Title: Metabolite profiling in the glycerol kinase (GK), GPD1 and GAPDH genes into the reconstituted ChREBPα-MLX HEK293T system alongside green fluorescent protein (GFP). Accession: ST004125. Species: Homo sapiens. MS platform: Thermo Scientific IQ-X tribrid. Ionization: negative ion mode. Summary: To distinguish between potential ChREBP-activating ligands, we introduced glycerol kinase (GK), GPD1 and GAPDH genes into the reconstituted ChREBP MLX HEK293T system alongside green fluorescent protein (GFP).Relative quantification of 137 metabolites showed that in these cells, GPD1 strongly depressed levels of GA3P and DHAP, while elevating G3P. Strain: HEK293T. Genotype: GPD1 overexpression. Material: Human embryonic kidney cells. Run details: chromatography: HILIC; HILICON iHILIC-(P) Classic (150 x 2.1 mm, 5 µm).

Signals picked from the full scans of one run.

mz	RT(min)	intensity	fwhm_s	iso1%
165.069	4.51	4.4e4	9	-
72.009	4.51	4.1e4	9	-
307.084	4.51	2.0e4	6	-
277.123	4.51	2.0e4	10	-
144.103	4.51	1.9e4	10	-
321.109	4.51	1.7e4	7	-
192.033	4.53	2.1e5	9	6
102.020	4.53	1.5e5	7	-
139.051	4.53	7.5e4	7	-
218.103	4.53	5.6e4	10	14
89.021	4.53	4.6e4	12	-
273.958	4.53	3.2e4	7	-
271.960	4.53	3.0e4	9	-
247.063	4.53	2.8e4	10	-
190.072	4.53	2.6e4	12	-
129.019	4.53	1.7e4	22	-
209.959	4.53	1.7e4	12	-
302.069	4.53	1.4e4	10	-
272.150	4.53	1.3e4	10	-
266.998	4.55	5.1e4	7	-
268.996	4.55	4.8e4	7	-
185.057	4.55	4.6e4	9	-
142.917	4.55	4.1e4	15	-
425.171	4.55	2.3e4	7	-
207.961	4.55	2.1e4	12	-
145.062	4.55	1.4e4	9	-
297.009	4.58	1.8e5	19	11
283.068	4.58	2.6e4	9	-
140.919	4.60	4.4e4	15	-
120.012	4.60	1.9e4	9	-
89.021	4.63	5.6e4	8	-
113.061	4.63	1.9e4	7	-
282.993	4.68	1.0e5	8	7
173.057	4.70	1.0e5	9	9
441.166	4.70	6.9e4	9	18
310.096	4.70	2.6e4	11	-
135.066	4.70	2.2e4	9	-
157.025	4.73	2.0e5	9	-
113.036	4.73	1.0e5	9	3
176.072	4.73	3.0e4	9	11
275.047	4.75	3.0e4	27	13
155.046	4.75	2.8e4	12	-
259.073	4.78	2.0e4	29	-
239.140	4.78	1.3e4	27	-
514.672	4.81	3.5e4	8	51
166.054	4.83	9.4e4	38	-
245.971	4.83	1.4e4	18	-
165.019	4.86	2.9e4	78	-
411.056	4.86	1.3e4	24	-
116.960	4.88	4.9e4	36	-
140.996	4.88	4.8e4	44	-
501.665	4.88	3.2e4	12	39
254.698	4.88	2.5e4	14	-
170.997	4.91	3.4e4	18	-
184.002	4.91	1.7e4	18	-
194.906	4.91	1.4e4	14	-
500.657	4.91	1.4e4	12	47
231.107	4.93	2.1e4	14	-
487.649	4.96	4.4e4	8	41
152.996	4.98	1.6e5	14	4
171.066	4.98	4.0e4	20	12
146.041	4.98	4.0e4	27	-
158.082	5.01	1.4e5	9	7
101.024	5.01	1.3e5	7	-
389.125	5.01	1.0e5	7	15
71.014	5.01	3.5e4	9	-
146.057	5.01	2.0e4	20	-
225.024	5.03	3.3e4	7	-
152.023	5.03	2.5e4	11	-
108.020	5.03	2.1e4	12	-
276.089	5.03	1.4e4	9	-
267.073	5.06	6.2e4	9	-
311.024	5.06	2.0e4	9	-
295.050	5.06	1.4e4	9	-
146.051	5.08	9.0e4	21	7
298.079	5.08	5.5e4	12	12
102.056	5.08	4.8e4	12	-
178.072	5.08	4.4e4	8	-
269.054	5.08	3.7e4	9	-
146.054	5.08	2.6e4	15	-
406.183	5.08	1.5e4	17	-
146.049	5.11	8.7e4	21	7
146.052	5.11	6.6e4	15	-
152.048	5.11	3.1e4	9	-
301.085	5.11	1.8e4	12	-
117.039	5.11	1.8e4	41	-
195.811	5.13	2.1e4	20	-
197.808	5.16	2.2e4	24	-
202.108	5.16	1.5e4	11	-
644.316	5.19	1.6e4	6	-
477.177	5.19	1.5e4	6	-
196.073	5.21	7.1e4	18	10
134.074	5.21	5.7e4	9	-
136.071	5.21	1.8e4	9	-
178.064	5.21	1.5e4	8	-
184.098	5.24	1.9e5	8	8
233.078	5.24	1.2e5	17	9
228.010	5.24	2.4e4	18	-
224.023	5.24	1.9e4	8	-
130.093	5.26	1.1e5	12	7
256.094	5.26	5.7e4	15	9
130.096	5.26	2.8e4	11	-
171.831	5.26	2.7e4	11	-
685.200	5.26	2.4e4	9	42
121.041	5.26	1.8e4	57	-
244.094	5.26	1.5e4	15	-
376.151	5.26	1.4e4	12	-
95.061	5.26	1.4e4	12	-
158.082	5.29	7.1e4	12	10
169.834	5.29	5.3e4	11	-
195.044	5.29	4.7e4	14	-
167.836	5.29	4.7e4	11	-
266.089	5.29	4.4e4	9	-
304.063	5.29	1.6e4	9	-
159.077	5.31	7.1e4	11	-
194.906	5.31	4.8e4	26	-
302.066	5.31	4.2e4	9	-
270.898	5.31	2.1e4	12	-
199.038	5.31	1.9e4	11	-
321.109	5.34	8.3e4	9	-
293.114	5.34	4.9e4	9	14
275.104	5.34	2.6e4	9	-
361.007	5.34	1.5e4	11	-
288.120	5.34	1.4e4	11	-
364.151	5.36	2.2e4	9	-
327.102	5.36	1.5e4	8	-
187.062	5.36	1.5e4	11	-
292.104	5.36	1.4e4	21	-
215.033	5.39	1.6e5	26	8
215.104	5.39	1.0e5	14	8
265.148	5.39	9.7e4	27	13
236.079	5.39	2.9e4	12	-
186.017	5.39	1.7e4	15	-
185.093	5.41	9.9e4	14	10
287.125	5.41	5.4e4	9	-
184.020	5.41	4.8e4	15	-
100.040	5.41	4.3e4	21	-
170.997	5.41	4.1e4	27	-
241.119	5.41	3.9e4	20	-
163.018	5.41	3.9e4	23	-
322.114	5.41	3.8e4	14	-
738.341	5.41	3.3e4	12	32
170.046	5.41	2.5e4	11	-
286.070	5.41	2.5e4	9	-
215.056	5.41	2.3e4	39	-
416.149	5.41	2.1e4	12	-
415.220	5.41	1.4e4	9	-
169.062	5.44	1.4e5	9	8
145.062	5.44	1.3e5	11	5
127.051	5.44	1.1e5	14	5
125.072	5.44	5.6e4	9	-
120.012	5.44	4.7e4	26	-
143.082	5.44	2.9e4	9	-
148.049	5.44	2.9e4	12	-
221.033	5.44	2.8e4	11	-
375.023	5.44	2.7e4	15	-
152.002	5.44	2.2e4	26	-
237.055	5.44	2.2e4	9	-
87.045	5.44	2.1e4	21	-
201.053	5.44	2.0e4	8	-
291.102	5.44	2.0e4	9	-
188.070	5.44	1.9e4	11	-
392.113	5.44	1.9e4	11	-
111.056	5.44	1.8e4	20	-
148.050	5.44	1.5e4	11	-
424.139	5.44	1.4e4	12	-
256.065	5.44	1.4e4	14	-
237.124	5.46	1.1e5	27	-
258.075	5.46	3.4e4	9	-
392.167	5.46	2.5e4	24	-
297.045	5.46	2.5e4	14	-
417.180	5.46	2.4e4	21	-
179.049	5.46	1.8e4	8	-
317.135	5.46	1.4e4	11	-
246.109	5.49	1.4e5	11	10
189.088	5.49	1.2e5	11	8
376.118	5.49	3.6e4	9	-
402.134	5.49	2.8e4	14	-
309.171	5.49	1.9e4	21	-
245.103	5.49	1.8e4	12	-
219.098	5.51	1.0e5	14	12
304.115	5.51	5.0e4	14	-
260.096	5.51	3.3e4	8	-
309.112	5.51	3.2e4	9	-
313.152	5.51	2.2e4	14	-
253.094	5.51	1.9e4	9	-
175.054	5.51	1.4e4	11	-
333.022	5.51	1.4e4	11	-
234.098	5.54	1.9e4	9	-
218.103	5.56	1.7e5	17	7
184.098	5.56	1.3e5	9	10
190.054	5.56	1.1e5	9	10
212.069	5.56	7.6e4	47	-
330.167	5.56	5.2e4	12	-
190.072	5.56	4.1e4	18	-
160.061	5.56	3.6e4	20	-
162.839	5.56	2.7e4	21	-
155.057	5.56	2.3e4	9	-
140.072	5.56	2.2e4	21	-
267.073	5.56	2.2e4	23	-
